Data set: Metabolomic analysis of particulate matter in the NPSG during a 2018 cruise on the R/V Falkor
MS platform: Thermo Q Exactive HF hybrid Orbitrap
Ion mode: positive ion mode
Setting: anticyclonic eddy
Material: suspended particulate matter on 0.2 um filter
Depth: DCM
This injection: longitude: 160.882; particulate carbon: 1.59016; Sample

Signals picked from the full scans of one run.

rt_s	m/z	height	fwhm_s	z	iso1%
412	157.134	8.4e4	128	-	-
412	113.071	8.3e4	24	-	-
412	83.050	8.2e4	128	-	-
412	165.062	7.9e4	45	-	-
412	273.170	7.6e4	12	-	-
412	101.108	7.6e4	47	-	-
412	248.186	7.3e4	22	-	-
412	295.190	7.1e4	8	-	-
412	330.228	7.0e4	8	-	-
412	143.067	6.9e4	11	-	-
412	353.236	6.8e4	28	-	-
412	283.283	6.7e4	6	-	-
412	288.217	6.7e4	12	-	-
412	152.082	6.4e4	6	-	-
412	188.092	6.1e4	14	-	-
412	127.112	5.9e4	27	-	-
412	149.133	5.6e4	10	-	-
412	173.117	5.5e4	28	-	-
413	181.105	1.0e5	17	-	-
413	174.096	5.7e4	11	-	-
415	75.100	5.4e4	20	-	-
416	148.051	7.3e4	9	-	-
417	143.070	7.0e4	125	-	-
418	327.180	7.1e4	54	-	-
418	253.180	6.7e4	88	-	-
418	172.133	6.1e4	24	-	-
418	147.984	5.4e4	16	-	-
418	357.191	5.3e4	20	-	-
418	466.301	4.9e4	8	-	-
418	289.165	4.1e4	7	-	-
419	223.097	5.3e4	12	-	-
420	165.128	6.9e4	100	-	-
420	119.069	4.7e4	13	-	-
421	158.154	1.4e5	122	-	-
421	166.071	8.0e4	100	-	-
421	153.102	6.4e4	18	-	-
421	396.223	5.6e4	21	-	-
421	175.112	5.1e4	17	-	-
421	163.033	4.3e4	8	-	-
422	63.064	1.1e5	224	-	-
422	87.056	4.8e4	15	-	-
422	143.067	4.7e4	12	-	-
422	111.067	4.5e4	7	-	-
423	191.074	2.4e5	17	-	-
423	228.135	1.7e5	18	-	-
423	237.987	7.4e4	30	-	-
423	338.181	5.6e4	34	-	-
423	139.087	5.0e4	13	-	-
423	149.014	5.0e4	20	-	-
423	186.944	5.0e4	5	-	-
423	418.280	4.8e4	7	-	-
423	247.167	4.7e4	11	-	-
424	227.092	5.8e4	56	-	-
424	125.130	5.2e4	13	-	-
425	194.085	1.3e5	180	-	-
425	108.081	5.5e4	15	-	-
425	180.045	4.5e4	9	-	-
426	96.089	4.7e4	15	-	-
428	198.124	2.0e5	16	-	-
428	158.015	4.9e4	8	-	-
429	199.042	9.5e4	76	-	-
429	269.011	6.2e4	30	-	-
430	203.092	7.1e4	131	-	-
430	137.060	6.8e4	150	-	-
430	93.041	5.8e4	27	-	-
431	160.133	1.1e5	21	-	-
431	172.116	8.6e4	150	-	-
431	476.286	5.5e4	12	-	-
431	226.144	5.4e4	19	-	-
432	239.022	9.3e4	39	-	-
432	186.160	7.2e4	74	-	-
432	398.994	5.9e4	18	-	-
432	218.103	5.7e4	67	-	-
432	140.038	5.6e4	15	-	-
432	362.181	4.9e4	7	-	-
434	285.030	6.4e4	40	-	-
434	149.133	5.9e4	85	-	-
434	273.170	5.3e4	27	-	-
434	358.223	4.7e4	22	-	-
434	75.100	4.1e4	4	-	-
435	146.081	2.2e5	60	-	-
435	178.108	1.6e5	17	-	-
435	156.079	8.5e4	13	-	-
435	101.071	6.6e4	21	-	-
435	240.123	5.2e4	24	-	-
435	183.113	5.1e4	48	-	-
435	331.175	5.1e4	41	-	-
435	153.102	5.1e4	9	-	-
435	173.117	5.0e4	13	-	-
435	180.045	5.0e4	7	-	-
435	144.077	4.8e4	8	-	-
436	146.093	5.8e4	10	-	-
436	119.069	5.3e4	13	-	-
436	167.154	5.1e4	6	-	-
437	211.080	1.0e5	16	-	-
437	200.128	5.1e4	10	-	-
437	221.117	4.6e4	11	-	-
438	84.045	2.1e5	17	-	-
438	259.118	6.6e4	63	-	-
438	96.089	5.7e4	20	-	-
438	140.082	4.8e4	11	-	-
438	288.144	4.6e4	10	-	-
439	155.045	7.9e4	13	-	-
440	194.118	2.0e5	534	-	-
440	129.066	7.2e4	21	-	-
440	319.195	5.6e4	7	-	-
440	336.326	5.5e4	14	-	-
440	128.082	5.1e4	15	-	-
440	271.117	5.1e4	8	-	-
440	222.149	4.9e4	12	-	-
441	283.283	6.3e4	34	-	-
441	126.896	5.5e4	13	-	-
441	188.092	5.0e4	16	-	-
441	159.117	4.2e4	13	-	-
442	145.050	5.3e4	12	-	-
442	87.056	5.2e4	5	-	-
443	223.064	9.1e4	16	-	-
443	434.275	6.0e4	39	-	-
443	192.123	4.6e4	13	-	-
443	251.985	4.4e4	10	-	-
443	101.080	3.9e4	10	-	-
444	181.127	1.5e5	25	-	-
445	176.128	2.1e5	17	-	-
445	197.117	1.8e5	98	-	-
445	317.160	4.8e4	6	-	-
446	207.069	7.5e4	15	-	-
446	122.072	5.2e4	32	-	-
446	198.113	4.6e4	8	-	-
447	283.907	1.7e5	27	-	-
447	202.967	1.4e5	30	-	-
447	192.102	6.2e4	65	-	-
448	373.095	1.2e5	16	-	-
448	366.052	9.9e4	14	-	-
448	76.103	8.1e4	13	-	-
448	242.947	7.7e4	34	-	-
448	397.757	7.6e4	19	-	-
448	228.160	5.5e4	59	-	-
448	167.047	5.1e4	57	-	-
448	244.191	5.0e4	7	-	-
448	258.170	4.8e4	19	-	-
448	124.112	4.4e4	5	-	-
449	188.952	6.1e4	27	-	-
449	124.898	4.9e4	16	-	-
449	101.108	3.9e4	5	-	-
450	173.081	7.3e4	58	-	-
450	154.072	6.2e4	10	-	-
450	169.097	6.2e4	18	-	-
450	184.133	6.2e4	20	-	-
450	241.960	4.5e4	9	-	-
451	204.965	1.8e5	31	-	-
451	225.079	1.2e5	17	-	-
453	285.905	1.1e5	26	-	-
454	281.909	8.1e4	28	-	-
454	200.128	5.3e4	23	-	-
454	237.112	4.7e4	10	-	-
454	191.107	6.7e4	90	-	-
454	322.222	6.1e4	19	-	-
454	143.067	5.6e4	16	-	-
454	396.223	4.5e4	16	-	-
455	242.880	6.9e4	21	-	-
455	75.100	5.1e4	18	-	-
455	329.159	4.9e4	14	-	-
456	187.108	9.7e4	20	-	-
456	285.971	4.6e4	20	-	-
456	99.092	4.2e4	6	-	-
457	228.131	5.5e4	21	-	-
457	187.955	4.7e4	21	-	-
458	228.982	1.3e5	32	-	-
458	220.118	1.2e5	34	-	-
458	247.166	5.3e4	42	-	-
458	288.862	5.1e4	21	-	-
458	259.154	4.6e4	5	-	-
459	229.978	1.5e5	28	-	-
459	190.144	1.2e5	18	-	-
459	175.112	5.7e4	46	-	-
459	165.064	5.3e4	16	-	-
459	157.097	5.2e4	7	-	-
459	464.286	4.7e4	23	-	-
460	244.944	8.4e4	36	-	-
460	192.123	6.0e4	16	-	-
460	88.040	4.9e4	34	-	-
460	288.217	4.3e4	5	-	-
460	424.254	4.1e4	10	-	-
461	416.178	7.4e4	16	-	-
461	198.089	7.4e4	13	-	-
461	64.017	6.0e4	35	-	-
461	240.123	5.5e4	29	-	-
462	234.134	2.2e5	337	-	-
462	313.001	1.3e5	84	-	-
462	142.086	6.1e4	51	-	-
462	402.249	5.6e4	26	-	-
462	93.041	5.1e4	18	-	-
462	118.035	5.1e4	26	-	-
462	167.154	4.9e4	49	-	-
462	198.113	4.7e4	7	-	-
462	251.164	4.6e4	11	-	-
463	183.029	1.7e5	91	-	-
463	83.015	1.4e5	77	-	-
463	226.983	1.3e5	32	-	-
463	152.074	1.2e5	15	-	-
463	177.058	1.1e5	14	-	-
463	142.054	8.8e4	90	-	-
463	180.045	5.8e4	21	-	-
463	112.040	5.3e4	55	-	-
463	358.223	4.9e4	8	-	-
463	143.107	4.6e4	29	-	-
463	381.231	4.3e4	11	-	-
464	172.133	9.5e4	28	-	-
464	374.254	5.8e4	14	-	-
464	186.160	5.3e4	16	-	-
464	152.082	4.8e4	5	-	-
465	269.011	5.7e4	27	-	-
465	223.097	5.5e4	33	-	-
466	221.117	5.3e4	39	-	-
466	101.108	4.6e4	7	-	-
467	84.012	1.4e5	100	-	-
467	168.044	7.1e4	102	-	-
467	257.102	5.7e4	47	-	-
467	362.254	5.1e4	25	-	-
467	87.056	5.1e4	13	-	-
467	406.280	4.7e4	12	-	-
467	319.195	4.6e4	23	-	-
467	216.086	4.2e4	4	-	-
467	332.243	4.0e4	7	-	-
468	142.052	2.6e5	104	-	-
468	161.063	2.1e5	16	-	-
468	134.081	1.3e5	45	-	-
468	182.094	1.2e5	15	-	-
468	140.004	7.3e4	85	-	-
468	140.082	6.2e4	54	-	-
468	140.107	5.0e4	14	-	-
468	139.087	4.9e4	27	-	-
468	336.326	4.6e4	6	-	-
468	127.112	4.3e4	5	-	-
469	182.045	5.7e4	28	-	-
469	232.118	5.4e4	69	-	-
469	173.117	4.5e4	20	-	-
469	83.086	4.5e4	11	-	-
469	188.092	4.2e4	6	-	-
469	73.077	3.8e4	8	-	-
470	136.076	9.5e4	44	-	-
470	106.066	5.8e4	22	-	-
470	126.092	3.8e4	7	-	-
471	283.283	7.0e4	41	-	-
471	448.254	6.2e4	19	-	-
471	149.060	4.9e4	42	-	-
471	432.259	4.8e4	8	-	-
472	169.050	9.5e4	113	-	-
472	165.051	9.1e4	89	-	-
472	98.061	8.1e4	462	-	-
472	295.191	5.6e4	33	-	-
472	153.102	4.9e4	18	-	-
472	357.191	4.6e4	19	-	-
472	307.194	4.4e4	7	-	-
472	358.223	4.3e4	4	-	-
473	133.099	1.3e5	14	-	-
473	272.150	5.5e4	30	-	-
474	329.159	5.0e4	6	-	-
474	240.023	6.9e4	44	-	-
474	285.030	5.2e4	5	-	-
474	101.080	4.7e4	15	-	-
474	273.170	4.6e4	14	-	-
475	229.155	6.1e4	7	-	-
476	292.014	2.0e5	61	-	-
476	241.004	5.4e4	25	-	-
476	222.149	4.1e4	14	-	-
477	251.991	1.8e5	142	-	-
477	251.985	6.0e4	49	-	-
477	84.056	4.9e4	6	-	-
478	223.977	2.2e5	373	-	-
480	239.957	1.7e5	45	-	-
480	145.061	1.2e5	35	-	-
480	151.042	5.8e4	10	-	-
480	327.180	5.4e4	25	-	-
480	151.062	5.1e4	8	-	-
480	336.326	4.8e4	5	-	-
480	142.123	4.1e4	10	-	-
481	148.043	1.3e5	13	-	-
481	237.959	1.3e5	43	-	-
481	157.170	1.2e5	34	-	-
481	101.978	3.9e4	6	-	-
482	196.933	6.4e4	36	-	-
482	105.045	3.6e4	6	-	-
483	198.040	7.3e4	46	-	-
483	142.010	5.4e4	24	-	-
483	318.155	5.0e4	20	-	-
483	101.108	4.5e4	9	-	-
483	261.133	4.4e4	5	-	-
483	331.175	4.0e4	10	-	-
484	198.997	1.6e5	36	-	-
484	250.129	1.3e5	169	-	-
484	200.994	8.1e4	38	-	-
484	241.954	6.5e4	47	-	-
484	251.164	5.2e4	16	-	-
484	140.107	4.9e4	12	-	-
485	130.050	5.3e4	42	-	-
486	141.054	5.1e4	19	-	-
486	96.089	4.9e4	10	-	-
487	174.113	2.2e5	105	-	-
487	178.123	8.5e4	112	-	-
487	294.155	4.5e4	8	-	-
487	259.118	4.5e4	15	-	-
488	94.546	2.6e5	7	-	-
488	198.931	8.4e4	35	-	-
488	114.055	6.1e4	35	-	-
488	119.069	4.2e4	14	-	-
488	216.086	3.8e4	10	-	-
489	333.880	7.6e4	28	-	-
489	185.154	6.0e4	98	-	-
489	133.101	5.6e4	58	-	-
489	337.205	4.1e4	10	-	-
490	147.047	1.4e5	20	-	-
490	158.118	7.9e4	55	-	-
490	95.050	7.2e4	9	-	-
490	61.011	4.7e4	8	-	-
491	62.019	6.0e4	11	-	-
491	151.148	5.1e4	26	-	-
492	93.041	5.8e4	17	-	-
492	183.037	4.5e4	5	-	-
493	182.081	2.3e5	45	-	-
493	182.060	7.4e4	14	-	-
493	259.987	6.1e4	54	-	-
493	73.029	5.8e4	9	-	-
493	335.877	5.7e4	32	-	-
493	225.149	4.9e4	24	-	-
493	120.024	4.8e4	9	-	-
494	242.223	9.6e4	18	-	-
494	134.643	6.5e4	14	-	-
494	180.077	6.3e4	16	-	-
494	135.454	6.0e4	13	-	-
494	88.040	5.4e4	31	-	-
494	753.023	8.0e4	41	-	-
494	191.074	7.7e4	15	-	-
495	192.102	4.7e4	16	-	-
495	294.885	4.3e4	9	-	-
496	127.050	5.1e4	25	-	-
496	228.160	4.7e4	47	-	-
496	216.963	4.4e4	14	-	-
496	127.112	4.0e4	5	-	-
496	80.948	3.7e4	5	-	-
497	223.097	5.5e4	36	-	-
497	290.269	3.9e4	13	-	-
497	285.133	3.7e4	7	-	-
498	761.011	1.3e5	40	-	-
498	93.041	4.9e4	69	-	-
498	251.128	4.8e4	14	-	-
498	251.164	4.2e4	18	-	-
498	99.092	4.0e4	11	-	-
498	268.155	3.4e4	12	-	-
499	759.014	2.1e5	41	-	-
499	100.040	1.2e5	15	-	-
499	382.000	6.5e4	46	-	-
499	763.008	6.4e4	38	-	-
499	226.180	5.3e4	14	-	-
499	101.071	5.2e4	21	-	-
499	216.123	5.0e4	6	-	-
499	246.134	4.9e4	19	-	-
499	185.129	4.2e4	11	-	-
500	757.017	2.2e5	37	-	-
500	755.020	1.7e5	39	-	-
500	274.201	4.3e4	5	-	-
500	87.045	4.3e4	9	-	-
501	148.097	3.9e4	10	-	-
502	161.092	6.1e4	31	-	-
502	249.185	4.3e4	5	-	-
504	143.154	5.8e4	27	-	-
505	176.092	4.8e4	13	-	-
506	88.113	2.1e5	22	-	-
506	292.139	3.8e4	15	-	-
507	142.054	5.0e4	12	-	-
507	239.164	4.6e4	16	-	-
507	198.149	4.4e4	17	-	-
508	112.084	4.9e4	16	-	-
508	286.165	4.0e4	9	-	-
508	222.149	3.6e4	7	-	-
509	167.143	4.6e4	12	-	-
510	187.108	7.6e4	28	-	-
510	383.997	5.9e4	33	-	-
511	151.042	5.8e4	16	-	-
511	226.144	4.5e4	36	-	-
512	247.166	5.2e4	22	-	-
513	170.048	4.4e4	11	-	-
513	420.259	4.0e4	7	-	-
515	165.058	5.8e4	24	-	-
515	105.045	3.8e4	6	-	-
515	297.170	3.5e4	6	-	-
516	251.128	4.2e4	13	-	-
516	126.103	4.1e4	37	-	-
516	84.056	4.0e4	21	-	-
516	341.196	3.4e4	6	-	-
516	722.016	5.3e4	65	-	-
516	236.927	3.6e4	8	-	-
517	343.006	5.5e4	73	-	-
517	225.123	3.9e4	28	-	-
517	229.107	3.5e4	13	-	-
518	195.077	7.0e4	23	-	-
518	95.048	6.2e4	64	-	-
518	183.087	5.7e4	10	-	-
518	106.066	3.4e4	7	-	-
519	272.134	9.4e4	21	-	-
